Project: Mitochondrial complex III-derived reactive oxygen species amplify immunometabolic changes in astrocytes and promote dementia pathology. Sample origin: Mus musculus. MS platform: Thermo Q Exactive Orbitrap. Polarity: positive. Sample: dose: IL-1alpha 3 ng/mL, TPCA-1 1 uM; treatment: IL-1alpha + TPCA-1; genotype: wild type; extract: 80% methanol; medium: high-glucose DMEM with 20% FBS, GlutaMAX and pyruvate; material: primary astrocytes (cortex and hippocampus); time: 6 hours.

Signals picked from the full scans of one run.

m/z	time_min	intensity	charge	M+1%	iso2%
74.060	10.04	2.3e6	1	4	-
157.074	10.04	2.0e6	-	-	-
270.586	10.04	6.0e5	2	35	-
133.074	10.06	1.6e6	-	-	-
120.061	10.06	5.5e5	-	-	-
90.055	10.08	3.1e7	-	-	-
129.066	10.08	3.6e6	-	-	-
131.081	10.08	1.3e6	-	-	-
120.065	10.10	9.9e7	1	5	1
90.055	10.10	5.3e7	-	-	-
102.055	10.10	7.7e6	-	-	-
74.060	10.10	3.3e6	-	-	-
156.070	10.10	2.1e6	-	-	-
441.156	10.10	5.1e5	1	31	-
521.193	10.10	5.0e5	1	33	14
161.092	10.12	7.4e5	-	-	-
380.165	10.16	1.4e7	1	15	3
402.147	10.16	8.6e6	1	15	3
110.027	10.16	1.2e6	-	-	-
418.121	10.16	5.0e5	-	-	-
260.123	10.16	4.8e5	-	-	-
244.079	10.16	4.4e5	-	-	-
156.077	10.18	2.8e8	1	7	-
110.071	10.18	8.2e6	1	10	1
178.058	10.18	6.1e6	1	6	-
102.055	10.18	5.8e6	1	5	-
157.074	10.18	3.1e6	1	7	3
163.133	10.18	3.0e6	-	-	-
74.060	10.18	2.4e6	-	-	-
391.101	10.18	2.3e6	1	12	4
203.052	10.18	2.2e6	1	7	-
104.107	10.18	1.4e6	-	-	-
234.076	10.18	9.7e5	-	-	-
114.091	10.18	8.5e5	-	-	-
123.055	10.18	8.4e5	-	-	-
89.107	10.18	6.8e5	-	-	-
390.105	10.18	4.9e5	-	-	-
247.057	10.18	4.5e5	-	-	-
90.055	10.20	5.1e7	1	3	-
121.069	10.20	2.7e6	-	-	-
81.045	10.20	1.2e6	-	-	-
335.094	10.20	7.3e5	1	11	-
130.086	10.20	7.1e5	-	-	-
196.063	10.20	6.4e5	1	9	-
189.123	10.20	6.0e5	1	10	-
95.060	10.20	5.8e5	-	-	-
146.092	10.20	5.6e5	-	-	-
126.055	10.22	8.2e5	1	8	-
251.054	10.22	5.8e5	1	12	15
132.102	10.30	8.0e5	-	-	-
169.058	10.32	3.0e6	1	5	-
229.118	10.32	2.7e6	1	11	-
265.111	10.32	5.5e5	1	8	-
131.118	10.34	5.4e5	-	-	-
365.104	10.34	4.5e5	1	14	-
110.027	10.36	1.3e7	1	3	6
282.118	10.36	1.9e6	-	-	-
198.097	10.36	1.1e6	-	-	-
180.086	10.36	6.8e5	-	-	-
252.107	10.36	6.5e5	-	-	-
302.070	10.36	6.3e5	-	-	-
103.086	10.36	6.0e5	-	-	-
92.016	10.36	5.5e5	-	-	-
101.071	10.38	1.8e6	-	-	-
192.123	10.38	8.0e5	-	-	-
499.056	10.42	1.5e6	-	-	-
497.059	10.42	1.2e6	-	-	-
501.052	10.42	1.1e6	-	-	-
503.049	10.42	6.7e5	-	-	-
660.062	10.42	6.2e5	-	-	-
658.065	10.42	4.5e5	-	-	-
662.059	10.42	4.4e5	-	-	-
258.109	10.44	5.5e7	1	9	-
132.076	10.44	2.8e7	-	-	-
167.048	10.46	2.3e6	-	-	-
714.063	10.46	1.4e6	-	-	-
130.043	10.46	8.4e5	-	-	-
395.047	10.46	4.4e5	-	-	-
84.044	10.48	6.1e6	-	-	-
290.134	10.48	4.4e6	1	12	-
716.060	10.48	8.8e5	-	-	-
553.057	10.48	8.7e5	-	-	-
147.076	10.50	1.2e9	1	6	1
130.050	10.50	4.1e8	1	6	1
126.022	10.50	3.6e7	1	2	4
137.071	10.50	1.3e7	1	8	-
251.036	10.50	1.7e6	-	-	-
143.049	10.50	1.0e6	-	-	-
129.066	10.50	7.1e5	-	-	-
225.053	10.50	6.7e5	-	-	-
84.044	10.52	1.5e7	1	4	-
101.071	10.52	9.6e6	1	5	-
148.073	10.52	8.7e6	1	5	-
118.086	10.52	5.4e6	-	-	-
177.043	10.52	1.7e6	-	-	-
179.040	10.52	1.6e6	-	-	-
104.070	10.52	1.3e6	-	-	-
285.046	10.52	1.2e6	-	-	-
283.049	10.52	7.1e5	-	-	-
287.043	10.52	6.7e5	-	-	-
181.037	10.52	6.0e5	-	-	-
147.070	10.54	8.8e6	-	-	-
130.044	10.54	2.7e6	-	-	-
551.060	10.54	7.0e5	-	-	-
293.145	10.54	4.5e5	-	-	-
171.076	10.56	3.5e7	1	7	1
147.081	10.56	7.1e6	1	7	100
552.059	10.56	1.2e6	-	-	-
148.004	10.56	1.2e6	-	-	-
342.043	10.56	1.1e6	-	-	-
230.044	10.56	6.3e5	-	-	-
550.061	10.56	4.7e5	-	-	-
555.055	10.56	4.6e5	-	-	-
713.065	10.57	1.1e7	-	-	-
711.068	10.57	8.9e6	1	16	-
715.062	10.57	8.1e6	-	-	-
717.059	10.57	4.8e6	1	9	44
169.058	10.57	4.7e6	1	6	-
709.071	10.57	4.6e6	1	11	-
338.049	10.57	3.5e6	-	-	-
340.046	10.57	2.9e6	-	-	-
446.053	10.57	2.3e6	-	-	-
130.054	10.57	2.2e6	-	-	-
310.112	10.57	2.0e6	1	14	-
178.071	10.57	1.9e6	-	-	-
131.047	10.57	1.5e6	-	-	-
707.074	10.57	1.1e6	-	-	-
393.050	10.57	1.0e6	-	-	-
391.052	10.57	9.7e5	-	-	-
194.009	10.57	8.1e5	-	-	-
554.056	10.57	7.8e5	-	-	-
274.091	10.57	7.1e5	1	8	-
442.059	10.57	6.8e5	-	-	-
185.032	10.57	6.5e5	-	-	-
721.053	10.57	6.4e5	-	-	-
292.102	10.57	6.1e5	-	-	-
130.058	10.57	5.7e5	-	-	-
450.047	10.57	5.4e5	-	-	-
150.083	10.57	4.7e5	-	-	-
336.052	10.59	1.9e6	-	-	-
444.056	10.59	1.8e6	-	-	-
448.050	10.59	1.3e6	-	-	-
169.985	10.59	5.4e5	-	-	-
389.056	10.59	4.8e5	-	-	-
147.071	10.61	3.4e6	-	-	-
104.070	10.61	2.4e6	-	-	-
318.129	10.61	8.7e5	-	-	-
196.006	10.61	6.3e5	-	-	-
147.091	10.61	4.4e5	-	-	-
120.065	10.63	4.6e6	-	-	-
133.060	10.63	1.4e6	-	-	-
170.057	10.63	1.0e6	-	-	-
144.982	10.67	5.6e5	-	-	-
76.039	10.75	6.9e6	-	-	-
118.061	10.75	4.0e6	-	-	-
133.061	10.77	5.8e6	1	5	-
332.561	10.77	3.7e6	2	23	-
163.133	10.77	3.1e6	-	-	-
360.149	10.77	5.1e5	-	-	-
266.123	10.77	4.8e5	1	17	-
664.115	10.79	4.1e6	1	23	6
126.022	10.79	1.8e6	-	-	-
117.066	10.81	2.3e6	1	6	9
123.055	10.81	2.3e6	-	-	-
147.071	10.81	9.8e5	-	-	-
106.050	10.83	3.0e7	-	-	-
120.065	10.83	7.9e6	-	-	-
163.071	10.83	2.1e6	-	-	-
77.043	10.83	5.6e5	-	-	-
249.095	10.83	5.0e5	-	-	-
686.097	10.83	4.6e5	1	29	-
451.074	10.83	4.6e5	2	33	-
227.113	10.85	1.1e7	1	9	-
118.061	10.85	7.0e6	1	3	-
258.110	10.85	3.6e6	-	-	-
198.052	10.85	9.6e5	-	-	-
188.066	10.85	5.9e5	-	-	-
291.118	10.85	5.0e5	1	16	-
309.129	10.87	2.8e7	1	12	2
216.063	10.87	2.2e7	1	6	1
118.086	10.87	8.9e6	1	6	1
106.050	10.89	8.3e7	1	0	1
76.039	10.89	2.3e7	-	-	-
238.045	10.89	6.5e6	1	5	-
284.079	10.89	3.9e6	1	11	4
88.039	10.89	3.0e6	1	4	-
114.091	10.89	9.4e5	-	-	-
150.076	10.89	8.1e5	-	-	-
254.018	10.89	6.7e5	-	-	-
195.003	10.89	4.7e5	-	-	-
162.076	10.91	1.4e6	1	7	-
431.118	10.91	1.1e6	1	11	-
152.047	10.91	9.7e5	-	-	-
272.079	10.91	6.2e5	-	-	-
453.101	10.91	5.2e5	1	20	-
239.139	10.91	4.4e5	-	-	-
212.095	10.93	9.0e6	1	7	5
107.053	10.93	3.2e6	-	-	-
104.070	10.93	1.9e6	-	-	-
260.026	10.93	1.1e6	-	-	-
150.014	10.93	1.0e6	-	-	-
343.074	10.93	5.2e5	1	21	-
156.077	10.95	3.8e7	1	7	1
83.060	10.95	3.5e6	-	-	-
331.110	10.95	3.1e6	1	12	-
90.055	10.95	2.2e6	-	-	-
169.058	10.95	1.9e6	1	6	-
365.105	10.95	1.8e6	1	12	-
110.071	10.95	9.7e5	1	10	-
89.107	10.95	8.6e5	-	-	-
98.071	10.95	8.6e5	-	-	-
238.092	10.95	7.9e5	-	-	-
106.053	10.95	6.8e5	-	-	-
106.046	10.95	6.2e5	-	-	-
347.084	10.95	6.1e5	-	-	-
164.092	10.95	5.9e5	-	-	-
338.104	10.95	5.9e5	1	21	-
233.061	10.95	5.3e5	-	-	-
399.144	10.97	2.2e7	1	16	4
114.091	10.97	1.1e6	1	8	-
298.096	10.97	6.5e5	1	11	-
194.084	10.97	5.7e5	-	-	-
250.093	10.97	5.4e5	-	-	-
175.119	10.97	5.2e5	1	11	-
274.088	10.97	5.2e5	-	-	-
116.070	10.97	5.1e5	-	-	-
176.103	10.99	1.9e7	1	7	1
159.076	10.99	6.3e6	1	6	-
198.085	10.99	3.3e6	1	6	-
164.074	10.99	9.6e5	1	7	6
214.059	10.99	8.4e5	-	-	-
260.074	10.99	6.8e5	1	12	-
262.050	11.01	1.6e7	1	4	3
241.129	11.01	4.9e5	-	-	-
104.107	11.03	7.5e5	-	-	-
399.129	11.03	5.0e5	-	-	-
222.029	11.05	4.8e5	-	-	-
206.055	11.07	3.0e6	1	5	-
251.069	11.07	7.5e5	1	11	-
389.121	11.09	1.3e6	1	12	-
286.590	11.09	6.4e5	2	25	-
582.210	11.11	8.6e5	1	26	-
81.045	11.11	8.5e5	-	-	-
184.084	11.11	7.8e5	-	-	-
378.124	11.11	7.0e5	2	43	-
395.160	11.11	6.4e5	-	-	-
367.139	11.13	5.9e7	1	11	2
427.105	11.13	2.7e6	1	15	3
125.000	11.13	7.4e5	-	-	-
268.102	11.13	6.4e5	1	7	-
550.205	11.13	6.3e5	-	-	-
184.073	11.15	3.0e8	1	5	1
185.070	11.15	1.0e6	1	5	12
242.126	11.15	4.4e5	-	-	-
123.055	11.17	1.1e6	-	-	-
513.139	11.19	1.9e6	1	17	4
184.062	11.19	9.1e5	-	-	-
339.107	11.19	8.3e5	1	12	-
492.160	11.19	7.5e5	-	-	-
83.060	11.21	3.7e6	-	-	-
219.097	11.21	1.5e6	1	8	-
428.178	11.21	6.9e5	1	19	-
156.042	11.23	6.4e5	-	-	-
491.156	11.25	3.7e6	-	-	-
250.047	11.25	9.0e5	1	13	-
245.113	11.27	1.7e6	1	10	-
637.158	11.27	6.7e5	1	34	14
561.196	11.27	5.7e5	1	27	-
308.090	11.29	8.5e7	1	11	4
615.174	11.29	2.0e6	1	25	9
276.118	11.29	1.0e6	1	13	-
102.055	11.29	8.9e5	-	-	-
179.048	11.29	7.6e5	-	-	-
171.076	11.33	1.5e6	-	-	-
83.060	11.35	3.4e6	-	-	-
84.044	11.35	1.9e6	-	-	-
306.129	11.37	6.2e6	1	12	2
131.053	11.37	1.8e6	-	-	-
90.055	11.37	1.0e6	-	-	-
329.091	11.37	7.4e5	1	18	-
346.046	11.39	1.2e6	1	12	-
175.071	11.39	8.4e5	1	6	-
81.045	11.39	8.4e5	-	-	-
249.108	11.41	1.5e7	1	9	1
330.072	11.41	8.3e6	1	11	4
148.054	11.41	1.5e6	-	-	-
328.111	11.41	1.2e6	1	14	-
157.080	11.41	6.9e5	-	-	-
760.583	11.41	5.7e5	-	-	-
335.063	11.41	5.0e5	1	15	-
148.051	11.43	6.2e5	-	-	-
282.118	11.43	4.4e5	-	-	-
171.076	11.45	3.7e6	1	8	-
271.089	11.45	1.1e6	1	10	-
148.060	11.46	2.5e8	1	0	1
130.050	11.46	3.5e7	1	0	1
149.064	11.46	1.5e7	1	2	1
102.055	11.46	5.0e6	1	5	-
84.044	11.46	3.2e6	1	5	-
231.097	11.46	9.4e5	-	-	-
131.053	11.48	1.8e6	1	3	-
317.082	11.48	9.9e5	1	18	13
435.127	11.48	5.5e5	1	13	-
288.074	11.50	1.9e6	1	10	6
192.024	11.50	5.3e5	-	-	-
310.056	11.52	6.1e5	1	11	-
212.095	11.54	3.9e6	1	9	5
331.098	11.54	6.6e5	1	18	11
104.107	11.54	5.0e5	-	-	-
116.070	11.56	3.3e6	1	5	-
123.055	11.56	1.3e6	-	-	-
185.092	11.56	5.5e5	1	10	-
162.076	11.58	9.8e7	1	7	1
144.065	11.58	1.2e7	1	7	1
184.058	11.58	1.4e6	1	6	-
98.060	11.60	5.6e5	-	-	-
116.034	11.60	4.4e5	-	-	-
162.081	11.62	5.0e5	-	-	-
90.055	11.66	9.0e5	-	-	-
178.008	11.68	5.6e5	-	-	-
134.045	11.70	2.3e7	1	5	1
88.039	11.70	1.5e6	1	3	-
116.034	11.70	7.6e5	-	-	-
157.061	11.70	5.4e5	1	6	-
276.118	11.72	3.3e6	1	11	2
219.097	11.72	6.0e5	1	9	-
297.034	11.81	5.3e5	1	8	-
205.082	11.83	7.5e6	1	7	1
275.052	11.83	2.6e6	1	8	2
199.043	11.85	1.6e6	1	4	-
164.055	11.87	5.8e6	1	5	1
89.107	11.89	6.6e5	-	-	-
310.112	11.91	1.1e6	1	12	-
203.052	11.91	5.4e5	-	-	-
177.102	11.91	4.7e5	1	12	-
276.155	11.93	6.1e5	1	12	-
142.026	11.95	6.6e6	1	3	1
277.139	11.95	2.7e6	1	11	2
104.070	11.95	1.6e6	-	-	-
283.045	11.95	9.8e5	-	-	-
160.075	11.95	8.6e5	-	-	-
234.077	11.95	6.0e5	1	10	5
164.008	11.95	5.8e5	-	-	-
173.021	11.97	1.5e6	1	4	-
242.077	11.99	6.7e6	1	11	-
292.113	12.01	1.1e6	1	12	-
235.092	12.03	3.1e6	1	9	2
353.061	12.05	1.0e6	1	7	-
260.196	12.05	6.4e5	-	-	-
223.074	12.09	1.4e6	1	8	-
234.025	12.09	1.0e6	1	4	-
212.043	12.11	3.5e7	1	4	1
423.078	12.11	3.4e6	1	8	3
132.077	12.11	2.1e6	1	5	-
470.143	12.11	1.0e6	1	15	3
634.113	12.11	6.4e5	1	19	-
445.060	12.11	5.6e5	1	10	-
114.066	12.11	5.0e5	-	-	-
216.014	12.11	4.4e5	-	-	-
324.058	12.19	4.8e5	1	10	-
337.171	12.21	3.8e6	1	13	2
206.077	12.21	1.2e6	-	-	-
309.165	12.21	1.0e6	1	13	-
615.153	12.21	7.5e5	1	23	7
608.088	12.24	3.5e6	1	19	5
625.114	12.24	7.6e5	1	20	6
630.071	12.26	5.5e5	1	22	-
249.053	12.28	2.9e6	1	7	4
499.115	12.30	6.4e5	1	19	7
204.086	12.32	2.9e7	1	9	1
186.076	12.32	9.4e6	1	9	1
138.055	12.32	4.4e6	1	7	-
428.036	12.32	2.1e6	1	11	3
144.065	12.32	2.1e6	1	7	-
168.065	12.32	1.5e6	1	9	-
126.055	12.32	1.1e6	1	7	-
243.074	12.32	6.4e5	1	5	-
335.073	12.32	4.6e5	1	12	-
144.982	12.34	9.1e5	1	4	42
116.011	12.38	7.3e5	-	-	-
140.010	12.40	3.5e6	1	2	1
98.984	12.40	2.5e6	-	-	-
336.893	12.40	1.4e6	-	-	-
357.933	12.40	1.4e6	1	13	14
196.961	12.40	1.3e6	-	-	-
300.983	12.40	5.4e5	1	15	15
416.859	12.42	4.5e6	1	5	2
414.883	12.42	2.4e6	1	15	11
400.900	12.42	1.0e6	-	-	-
192.032	12.44	3.3e7	1	7	4
146.027	12.44	5.4e6	1	5	4
433.886	12.46	1.7e6	1	6	3
243.026	12.66	7.8e5	1	3	-
438.841	12.68	1.2e6	1	5	-
291.129	12.74	4.0e6	1	10	1
243.074	12.80	4.9e5	1	6	-
186.016	13.01	1.7e6	1	3	1
310.113	13.03	2.4e6	1	12	2
203.150	13.09	1.5e6	1	9	-
725.925	13.15	1.1e6	1	26	18
